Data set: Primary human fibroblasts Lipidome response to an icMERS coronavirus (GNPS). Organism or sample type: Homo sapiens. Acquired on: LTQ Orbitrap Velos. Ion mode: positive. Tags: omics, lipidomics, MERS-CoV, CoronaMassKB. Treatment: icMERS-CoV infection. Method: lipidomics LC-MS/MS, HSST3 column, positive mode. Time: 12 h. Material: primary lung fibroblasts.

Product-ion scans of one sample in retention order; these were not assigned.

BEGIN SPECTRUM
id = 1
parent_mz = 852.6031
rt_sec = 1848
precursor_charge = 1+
199.1289 / 58.4
227.1620 / 100.0
227.9123 / 1.0
243.1544 / 1.4
331.1905 / 1.2
359.2890 / 2.6
397.3156 / 1.3
425.3391 / 1.4
459.3557 / 4.0
487.4407 / 6.7
503.3403 / 1.7
531.4141 / 3.4
547.3335 / 1.1
637.5932 / 1.3
681.5258 / 1.1
765.6185 / 6.4
767.5377 / 1.1
792.6740 / 1.4
794.8043 / 1.1
834.6005 / 3.5
835.6885 / 44.8
END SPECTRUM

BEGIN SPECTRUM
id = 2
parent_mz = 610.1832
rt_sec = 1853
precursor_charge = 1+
149.0443 / 16.0
167.0549 / 5.0
221.0834 / 25.9
225.0420 / 2.6
239.0939 / 16.1
266.9980 / 3.5
281.0502 / 12.9
285.0088 / 28.7
299.0608 / 20.9
306.1802 / 9.6
307.1880 / 11.7
344.9748 / 4.5
355.0686 / 100.0
373.0800 / 1.8
400.9832 / 11.5
415.0352 / 10.5
418.9941 / 7.7
489.0534 / 2.6
508.3510 / 3.1
525.3872 / 2.1
526.3610 / 10.4
592.4085 / 5.2
END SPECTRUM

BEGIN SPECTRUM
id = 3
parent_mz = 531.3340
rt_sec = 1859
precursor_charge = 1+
109.0626 / 1.6
109.1012 / 1.9
114.9062 / 1.5
123.0813 / 2.5
145.9726 / 1.4
229.1134 / 1.4
250.1759 / 2.8
286.3334 / 1.5
309.1604 / 17.2
345.1263 / 1.8
363.1277 / 1.7
385.1863 / 2.3
388.4612 / 1.6
401.1844 / 4.2
417.2170 / 1.6
418.1271 / 1.4
418.2946 / 3.2
419.1950 / 8.1
419.2923 / 2.5
441.2545 / 10.2
443.2327 / 3.0
475.2581 / 100.0
END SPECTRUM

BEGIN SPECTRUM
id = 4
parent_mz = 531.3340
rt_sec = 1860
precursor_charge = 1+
250.2526 / 1.8
345.2673 / 1.5
351.2983 / 1.3
419.4215 / 3.5
431.4126 / 1.4
441.2297 / 4.3
443.3942 / 1.4
445.4721 / 1.5
457.4370 / 3.0
471.3314 / 4.0
473.2456 / 4.2
475.3197 / 100.0
476.2115 / 1.9
487.5256 / 1.6
489.5026 / 1.3
495.3789 / 3.4
497.3472 / 1.7
512.5101 / 4.7
513.5161 / 20.8
514.3945 / 3.3
522.1617 / 1.5
522.8901 / 1.7
END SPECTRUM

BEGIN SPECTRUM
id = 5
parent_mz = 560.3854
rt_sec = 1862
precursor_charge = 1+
301.2116 / 5.2
315.2755 / 5.1
324.3416 / 10.5
350.2198 / 5.5
357.3770 / 5.5
405.4606 / 5.8
425.4356 / 8.7
441.4157 / 12.0
448.3988 / 12.3
473.4201 / 8.6
483.6955 / 5.6
497.4181 / 7.9
500.5072 / 18.7
501.5279 / 17.7
502.5119 / 15.8
524.5025 / 5.7
525.3485 / 21.3
526.7215 / 7.1
541.6303 / 25.1
542.5184 / 81.5
543.4243 / 100.0
551.7374 / 13.4
END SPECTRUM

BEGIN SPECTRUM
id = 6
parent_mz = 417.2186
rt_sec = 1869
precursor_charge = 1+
305.1039 / 3.2
319.1059 / 5.6
359.4313 / 1.3
361.1832 / 100.0
362.2548 / 3.4
363.2241 / 11.0
375.2053 / 8.5
399.3688 / 7.1
400.3463 / 1.7
END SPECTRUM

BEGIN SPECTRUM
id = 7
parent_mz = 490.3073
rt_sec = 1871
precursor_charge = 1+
271.1953 / 3.6
281.2684 / 3.9
351.3575 / 4.7
399.3644 / 7.4
402.0567 / 4.6
402.9979 / 4.8
405.3970 / 3.7
417.4548 / 5.5
427.2705 / 3.7
430.3379 / 5.9
431.2734 / 5.3
434.3717 / 9.8
437.3146 / 3.5
446.3633 / 6.4
454.4621 / 4.6
455.4492 / 19.1
458.5287 / 7.2
462.2298 / 4.6
471.5461 / 9.3
472.4660 / 100.0
473.4589 / 54.1
484.5426 / 3.7
END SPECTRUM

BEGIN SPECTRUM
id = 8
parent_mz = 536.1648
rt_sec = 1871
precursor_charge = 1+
147.0651 / 2.7
149.0444 / 51.3
167.0549 / 13.7
221.0835 / 9.2
223.0628 / 9.9
225.0420 / 3.8
239.0940 / 6.0
281.0503 / 55.3
297.0826 / 1.4
299.0609 / 100.0
326.9645 / 4.9
341.0167 / 8.2
344.9752 / 19.7
355.0685 / 2.2
359.0274 / 14.9
415.0352 / 44.3
503.1059 / 3.0
END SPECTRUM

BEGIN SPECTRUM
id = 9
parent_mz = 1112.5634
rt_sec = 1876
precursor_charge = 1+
309.8168 / 20.6
353.3149 / 48.5
399.1014 / 50.3
615.3885 / 31.5
645.3218 / 21.2
718.7731 / 21.5
795.5291 / 24.5
828.5453 / 19.8
829.1687 / 19.4
830.5537 / 62.9
843.4498 / 17.2
880.6309 / 36.4
1025.8312 / 22.0
1051.9274 / 17.2
1052.7709 / 31.7
1054.6479 / 100.0
1062.9885 / 18.1
1063.9314 / 23.0
1068.3889 / 19.3
1082.7480 / 34.8
1094.7853 / 30.1
1095.9070 / 88.1
END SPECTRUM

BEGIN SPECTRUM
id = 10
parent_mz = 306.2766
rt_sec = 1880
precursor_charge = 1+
106.8932 / 0.6
109.1006 / 0.8
116.0215 / 0.5
123.1160 / 1.1
146.8380 / 0.6
166.1217 / 3.4
179.1664 / 0.8
250.1805 / 1.0
251.0458 / 2.3
252.0488 / 4.2
263.0457 / 5.4
264.0491 / 18.3
271.9726 / 0.6
277.9869 / 0.5
288.2330 / 0.8
292.1574 / 0.6
306.2758 / 100.0
END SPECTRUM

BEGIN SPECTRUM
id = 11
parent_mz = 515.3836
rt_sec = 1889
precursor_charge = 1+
255.1908 / 12.9
315.3638 / 7.8
369.1983 / 7.1
370.4492 / 6.6
383.2838 / 6.9
399.0514 / 9.6
403.3506 / 8.7
427.4057 / 7.8
437.4467 / 7.7
441.4392 / 10.7
455.3293 / 24.2
456.4349 / 6.3
457.3146 / 22.0
459.3376 / 88.2
471.4969 / 7.1
473.3655 / 9.1
479.5210 / 14.1
480.5174 / 11.1
483.4134 / 7.9
497.4087 / 100.0
498.4243 / 69.0
507.2202 / 8.7
END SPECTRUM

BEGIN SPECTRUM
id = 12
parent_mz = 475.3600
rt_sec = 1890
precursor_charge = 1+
331.2259 / 1.1
332.2154 / 1.3
417.2854 / 1.9
418.3043 / 11.0
419.2698 / 32.9
458.3862 / 100.0
459.2066 / 1.1
END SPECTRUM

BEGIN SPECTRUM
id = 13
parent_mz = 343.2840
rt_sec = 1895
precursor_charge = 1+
101.0660 / 12.4
119.0785 / 43.8
179.2060 / 2.2
191.0570 / 3.1
231.1504 / 100.0
239.2197 / 2.2
241.1484 / 2.2
243.2403 / 6.3
255.2918 / 7.6
267.2803 / 3.3
271.2840 / 2.1
282.7652 / 2.8
284.1837 / 3.0
287.2987 / 9.2
295.3094 / 2.5
297.3126 / 6.1
310.1181 / 2.1
315.3481 / 3.4
323.3906 / 2.1
325.3828 / 97.3
326.3363 / 4.7
327.1436 / 3.3
END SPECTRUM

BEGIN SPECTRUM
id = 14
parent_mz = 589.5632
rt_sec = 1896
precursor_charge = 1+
275.6986 / 6.3
306.3109 / 100.0
363.3801 / 7.6
440.4629 / 8.2
501.5305 / 12.1
502.6678 / 26.9
515.3846 / 13.5
529.6273 / 29.1
531.4394 / 27.6
533.4401 / 8.9
543.6484 / 8.5
545.3009 / 7.5
553.6481 / 11.1
554.4590 / 12.0
555.5847 / 7.6
557.3702 / 8.4
558.5508 / 7.3
561.5500 / 8.2
571.5902 / 99.7
572.6643 / 26.2
573.6567 / 9.2
580.5147 / 8.9
END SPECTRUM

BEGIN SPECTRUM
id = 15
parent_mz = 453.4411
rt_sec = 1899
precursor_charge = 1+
169.1404 / 5.1
191.0314 / 15.6
210.2303 / 9.7
228.2398 / 5.0
233.0951 / 40.0
239.2317 / 4.4
244.1579 / 7.0
309.2697 / 4.5
323.2505 / 6.0
344.9707 / 4.1
363.2529 / 4.3
365.3666 / 6.2
369.3228 / 5.6
379.3519 / 9.8
383.3995 / 4.7
393.3509 / 20.1
395.3092 / 9.5
397.3238 / 8.1
411.2929 / 7.3
417.4310 / 8.3
435.3939 / 100.0
436.3954 / 37.0
END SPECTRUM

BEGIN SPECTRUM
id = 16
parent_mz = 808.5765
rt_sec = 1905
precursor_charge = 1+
99.0439 / 1.5
111.0438 / 2.5
155.0698 / 1.3
184.0727 / 16.7
199.1685 / 98.8
227.1997 / 100.0
END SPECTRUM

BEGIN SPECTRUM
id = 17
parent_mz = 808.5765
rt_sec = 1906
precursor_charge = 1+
184.0885 / 3.8
199.1315 / 66.0
227.1741 / 100.0
228.2419 / 1.2
359.3683 / 1.3
425.4161 / 1.1
443.5042 / 1.6
459.4342 / 2.8
487.3371 / 5.1
503.4025 / 1.8
525.2419 / 1.8
623.7472 / 1.5
625.7175 / 2.6
637.5619 / 1.3
721.5812 / 3.5
748.5776 / 1.0
749.6353 / 11.6
750.6683 / 1.1
790.0229 / 2.1
790.8468 / 7.3
791.7323 / 51.1
792.6440 / 1.9
END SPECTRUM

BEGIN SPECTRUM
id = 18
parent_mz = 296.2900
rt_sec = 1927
83.0555 / 2.7
85.1077 / 2.3
97.0920 / 14.0
114.1180 / 1.3
125.0706 / 13.6
128.1509 / 2.6
139.1589 / 2.2
153.0928 / 1.5
167.1642 / 2.2
170.1789 / 11.2
181.1530 / 2.7
184.2076 / 15.3
198.1453 / 21.8
210.2617 / 1.6
212.1907 / 17.3
218.2114 / 1.9
237.1418 / 1.8
260.2058 / 1.7
278.3204 / 13.7
279.2226 / 3.8
280.1979 / 2.0
296.2901 / 100.0
END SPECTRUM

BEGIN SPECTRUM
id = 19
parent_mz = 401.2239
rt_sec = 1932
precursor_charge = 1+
120.0571 / 0.6
123.1165 / 0.5
289.0978 / 2.6
311.2937 / 20.1
312.2969 / 5.0
340.3562 / 0.7
345.1604 / 33.0
383.3293 / 1.1
401.2227 / 100.0
END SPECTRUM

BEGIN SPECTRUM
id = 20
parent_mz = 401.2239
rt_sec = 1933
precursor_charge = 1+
191.1692 / 1.7
233.2433 / 1.5
269.1293 / 1.5
275.3000 / 1.8
279.2728 / 2.8
287.3161 / 1.6
299.2426 / 1.9
300.3473 / 2.0
301.3194 / 2.9
311.3286 / 50.8
312.2993 / 14.6
313.2166 / 1.5
317.3362 / 2.1
345.2178 / 100.0
346.1764 / 9.7
355.4204 / 5.6
359.3718 / 1.6
365.4419 / 4.2
369.3271 / 1.7
382.6603 / 6.1
383.3810 / 26.2
384.4189 / 8.2
END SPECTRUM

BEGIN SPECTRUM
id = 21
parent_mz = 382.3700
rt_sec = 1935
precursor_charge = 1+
193.9394 / 1.2
223.2257 / 1.1
228.2459 / 3.3
240.2148 / 1.4
266.2792 / 1.1
308.3499 / 1.9
322.1684 / 3.1
323.3127 / 1.7
336.2784 / 2.2
337.2560 / 1.6
340.4093 / 1.1
350.4265 / 3.6
354.4296 / 100.0
355.3161 / 2.4
364.3551 / 29.9
365.4282 / 8.2
END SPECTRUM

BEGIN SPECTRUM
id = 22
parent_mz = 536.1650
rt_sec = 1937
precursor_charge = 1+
147.0652 / 3.1
149.0444 / 53.7
167.0550 / 15.9
221.0835 / 9.7
223.0629 / 9.6
225.0423 / 3.6
239.0940 / 6.8
281.0504 / 60.3
283.0290 / 1.0
297.0813 / 2.1
299.0610 / 100.0
326.9647 / 5.0
341.0168 / 8.1
344.9752 / 19.2
355.0689 / 2.6
359.0276 / 16.0
415.0353 / 47.7
503.1057 / 3.1
END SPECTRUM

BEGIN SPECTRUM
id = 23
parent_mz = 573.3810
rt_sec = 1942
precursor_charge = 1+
202.1133 / 27.0
203.1100 / 25.7
204.1265 / 9.1
221.1665 / 9.5
435.4897 / 16.4
441.3289 / 8.9
447.3882 / 13.0
461.3570 / 40.6
475.3998 / 9.2
485.3487 / 12.3
488.3148 / 13.4
498.5669 / 11.7
499.5018 / 10.3
513.4279 / 15.7
514.5639 / 19.1
515.4997 / 28.4
537.5723 / 16.3
538.4571 / 8.6
554.6875 / 24.4
555.5364 / 100.0
556.3954 / 38.9
564.8315 / 10.6
END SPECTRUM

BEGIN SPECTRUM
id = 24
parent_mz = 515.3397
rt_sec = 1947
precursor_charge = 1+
347.1396 / 4.8
385.1929 / 3.3
401.2191 / 1.8
403.2025 / 20.0
441.2543 / 31.2
459.2644 / 100.0
497.3151 / 3.1
END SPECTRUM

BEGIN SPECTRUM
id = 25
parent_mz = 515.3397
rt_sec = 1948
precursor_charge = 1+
441.3117 / 21.0
459.3073 / 100.0
460.2784 / 1.9
497.3075 / 11.2
498.3498 / 1.9
END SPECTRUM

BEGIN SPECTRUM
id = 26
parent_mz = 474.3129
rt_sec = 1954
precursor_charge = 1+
325.3654 / 17.4
331.2965 / 1.8
362.2386 / 6.5
418.3538 / 95.2
419.2570 / 1.9
457.3988 / 100.0
458.2960 / 1.6
END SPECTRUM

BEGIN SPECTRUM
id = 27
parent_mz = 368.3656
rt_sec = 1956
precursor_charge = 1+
284.2777 / 4.3
295.3217 / 6.8
308.3741 / 3.1
323.3367 / 2.9
324.3875 / 1.1
326.3552 / 5.1
327.0931 / 2.2
332.3902 / 1.6
340.3919 / 100.0
341.2213 / 3.1
350.3488 / 23.3
351.3193 / 2.7
END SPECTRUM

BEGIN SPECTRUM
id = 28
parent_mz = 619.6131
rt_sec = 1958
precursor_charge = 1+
128.1687 / 6.5
150.8692 / 6.5
184.0728 / 100.0
242.7302 / 6.2
259.1306 / 6.5
267.1709 / 7.4
312.9608 / 7.6
335.7805 / 6.8
528.3808 / 6.5
595.8737 / 6.9
601.5251 / 10.7
END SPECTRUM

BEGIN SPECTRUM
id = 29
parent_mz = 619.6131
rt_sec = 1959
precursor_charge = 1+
184.0426 / 8.9
284.3566 / 3.3
310.3002 / 100.0
321.3387 / 2.7
363.2419 / 2.5
375.4626 / 3.2
377.4623 / 3.4
503.3911 / 2.5
507.5419 / 4.9
521.5309 / 7.0
531.4786 / 4.7
534.8242 / 5.8
545.3520 / 3.0
557.4680 / 3.5
559.4519 / 8.3
561.5045 / 6.1
563.6251 / 2.8
583.7074 / 6.4
601.6592 / 51.9
602.5058 / 15.0
611.4017 / 3.9
619.6101 / 44.8
END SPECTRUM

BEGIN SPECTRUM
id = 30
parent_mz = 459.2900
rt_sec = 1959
123.1161 / 1.0
346.1633 / 2.6
347.1630 / 2.9
401.2221 / 2.1
402.2263 / 32.4
403.2301 / 100.0
441.2556 / 1.9
END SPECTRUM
